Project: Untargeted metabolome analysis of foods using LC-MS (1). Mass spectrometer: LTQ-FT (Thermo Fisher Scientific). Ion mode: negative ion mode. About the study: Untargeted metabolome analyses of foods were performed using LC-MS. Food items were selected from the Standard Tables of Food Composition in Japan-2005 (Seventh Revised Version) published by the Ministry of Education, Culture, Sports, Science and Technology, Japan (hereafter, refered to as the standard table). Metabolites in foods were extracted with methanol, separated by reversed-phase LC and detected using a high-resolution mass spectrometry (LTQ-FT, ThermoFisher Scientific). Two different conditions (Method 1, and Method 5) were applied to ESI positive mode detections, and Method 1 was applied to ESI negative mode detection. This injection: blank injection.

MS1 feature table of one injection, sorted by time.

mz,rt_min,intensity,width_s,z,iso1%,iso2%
789.161,55.59,1.3e3,24,-,-,-
460.351,55.59,7.5e2,40,-,-,-
502.195,55.59,7.0e2,51,-,-,-
789.178,55.68,1.0e3,26,-,-,-
394.588,55.68,9.4e2,57,-,-,-
261.153,55.68,5.5e2,35,-,-,-
424.948,55.79,9.6e2,26,-,-,-
303.163,55.79,6.1e2,93,-,-,-
690.528,55.84,1.6e3,24,-,-,-
394.592,55.84,9.5e2,14,-,-,-
1104.811,55.84,7.0e2,26,-,-,-
389.236,55.84,5.9e2,39,-,-,-
613.804,55.90,1.6e3,24,-,-,-
424.937,55.94,7.2e2,14,-,-,-
424.931,55.94,6.9e2,23,-,-,-
613.773,56.02,1.3e3,13,-,-,-
424.922,56.02,6.4e2,23,-,-,-
394.572,56.02,6.1e2,33,-,-,-
613.821,56.07,1.3e3,12,-,-,-
552.441,56.07,9.9e2,8,-,-,-
406.902,56.07,9.5e2,91,-,-,-
449.221,56.07,5.1e2,70,-,-,-
613.809,56.18,1.3e3,20,-,-,-
789.141,56.23,1.2e3,28,-,-,-
564.723,56.27,6.5e2,648,-,-,-
424.941,56.33,1.1e3,115,-,-,-
690.524,56.36,1.8e3,49,-,-,-
247.137,56.36,1.3e3,106,-,-,-
552.422,56.36,1.2e3,23,-,-,-
460.352,56.36,7.3e2,34,-,-,-
502.198,56.36,7.2e2,31,-,-,-
613.799,56.41,1.9e3,37,-,-,-
394.592,56.41,9.7e2,23,-,-,-
613.781,56.45,1.7e3,28,-,-,-
690.502,56.45,1.7e3,31,-,-,-
1380.981,56.45,1.1e3,25,-,-,-
394.576,56.45,8.8e2,31,-,-,-
460.339,56.45,7.2e2,25,-,-,-
552.414,56.50,1.4e3,34,-,-,-
394.587,56.50,1.1e3,61,-,-,-
1104.820,56.50,8.5e2,37,-,-,-
368.284,56.50,5.4e2,68,-,-,-
789.153,56.54,1.2e3,37,-,-,-
552.407,56.54,1.1e3,51,-,-,-
502.189,56.54,6.4e2,26,-,-,-
460.346,56.54,5.7e2,52,-,-,-
613.788,56.58,1.4e3,14,-,-,-
406.902,56.58,9.7e2,51,-,-,-
261.153,56.74,6.7e2,99,-,-,-
1282.974,56.80,5.3e2,14,-,-,-
394.592,56.84,7.0e2,51,-,-,-
613.816,56.89,1.8e3,21,-,-,-
552.435,56.89,1.4e3,42,-,-,-
394.601,56.89,1.0e3,34,-,-,-
389.236,56.89,6.2e2,95,-,-,-
460.374,56.98,5.6e2,21,-,-,-
789.198,57.04,1.2e3,16,-,-,-
552.446,57.04,1.1e3,64,-,-,-
303.163,57.04,7.2e2,104,-,-,-
1104.858,57.04,6.2e2,27,-,-,-
690.534,57.09,1.9e3,42,-,-,-
613.808,57.09,1.7e3,19,-,-,-
552.428,57.09,1.1e3,21,-,-,-
424.948,57.09,8.1e2,42,-,-,-
460.360,57.09,7.3e2,36,-,-,-
789.172,57.20,1.2e3,18,-,-,-
424.952,57.20,9.9e2,45,-,-,-
460.365,57.33,8.4e2,45,-,-,-
502.217,57.33,7.4e2,36,-,-,-
613.846,57.39,8.1e2,24,-,-,-
305.179,57.39,5.3e2,44,-,-,-
690.556,57.44,1.8e3,53,-,-,-
1381.081,57.44,1.2e3,30,-,-,-
920.738,57.44,8.0e2,15,-,-,-
1104.878,57.44,6.7e2,14,-,-,-
247.137,57.49,1.8e3,69,-,-,-
613.829,57.49,1.7e3,64,-,-,-
394.607,57.49,9.0e2,53,-,-,-
424.962,57.49,8.1e2,38,-,-,-
502.224,57.49,6.2e2,27,-,-,-
613.816,57.60,2.0e3,36,-,-,-
789.185,57.60,1.4e3,75,-,-,-
460.367,57.60,8.1e2,20,-,-,-
289.184,57.60,6.6e2,134,-,-,-
371.226,57.65,6.0e2,123,-,-,-
261.153,57.71,7.2e2,29,-,-,-
421.263,57.71,5.7e2,174,-,-,-
690.525,57.82,1.7e3,23,-,-,-
613.803,57.82,1.5e3,33,-,-,-
552.425,57.82,1.0e3,20,-,-,-
920.688,57.82,7.3e2,23,-,-,-
613.786,57.88,1.9e3,37,-,-,-
394.582,57.88,7.5e2,50,-,-,-
229.127,57.93,1.0e3,40,-,-,-
789.149,57.99,1.4e3,40,-,-,-
424.938,57.99,7.3e2,37,-,-,-
305.179,57.99,6.3e2,36,-,-,-
613.795,58.04,1.5e3,30,-,-,-
552.418,58.04,9.7e2,36,-,-,-
389.236,58.04,6.3e2,40,-,-,-
